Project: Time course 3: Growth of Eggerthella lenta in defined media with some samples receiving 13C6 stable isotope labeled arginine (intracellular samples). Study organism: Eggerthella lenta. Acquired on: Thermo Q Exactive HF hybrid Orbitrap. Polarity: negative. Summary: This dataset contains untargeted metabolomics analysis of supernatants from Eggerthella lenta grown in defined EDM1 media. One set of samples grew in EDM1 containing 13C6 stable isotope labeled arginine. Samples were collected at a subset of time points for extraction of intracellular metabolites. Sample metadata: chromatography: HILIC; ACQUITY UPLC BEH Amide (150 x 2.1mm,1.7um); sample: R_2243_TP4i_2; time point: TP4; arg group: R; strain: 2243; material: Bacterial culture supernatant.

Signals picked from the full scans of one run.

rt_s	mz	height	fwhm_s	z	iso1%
580	279.013	4.2e4	10	-	-
580	482.929	2.7e4	7	-	-
580	284.979	2.2e4	5	-	-
580	387.011	1.9e4	5	-	-
580	698.870	1.9e4	11	-	-
580	88.988	1.7e4	26	-	-
580	450.944	1.5e4	7	-	-
580	165.019	1.4e4	19	-	-
580	602.889	1.2e4	10	-	-
581	192.929	1.4e5	10	-	-
581	102.020	1.3e5	41	-	-
581	146.924	1.2e5	9	-	-
581	194.924	5.6e4	10	-	-
581	148.919	5.0e4	8	-	-
581	134.895	3.8e4	3	-	-
581	92.929	2.7e4	11	-	-
581	154.905	1.9e4	14	-	-
581	148.939	1.9e4	8	-	-
582	130.051	1.5e5	8	-	-
582	330.985	2.4e4	7	-	-
582	231.921	1.3e4	5	-	-
582	362.876	4.3e4	20	1	27
582	446.821	3.5e4	14	-	-
582	600.893	2.4e4	8	-	-
582	448.816	1.4e4	13	-	-
582	231.945	1.3e4	11	-	-
583	116.953	1.7e4	5	-	-
583	544.798	1.2e4	14	-	-
584	96.953	6.4e4	8	-	-
584	357.044	4.6e4	4	-	-
584	231.865	2.0e4	8	-	-
584	116.906	1.6e4	27	-	-
585	266.882	1.2e4	15	-	-
585	96.987	7.2e4	14	-	-
585	185.947	2.9e4	27	-	-
585	259.859	2.3e4	11	-	-
585	200.890	1.7e4	14	-	-
585	318.854	1.4e4	12	-	-
586	118.051	1.9e5	9	-	-
586	678.097	4.7e4	4	-	-
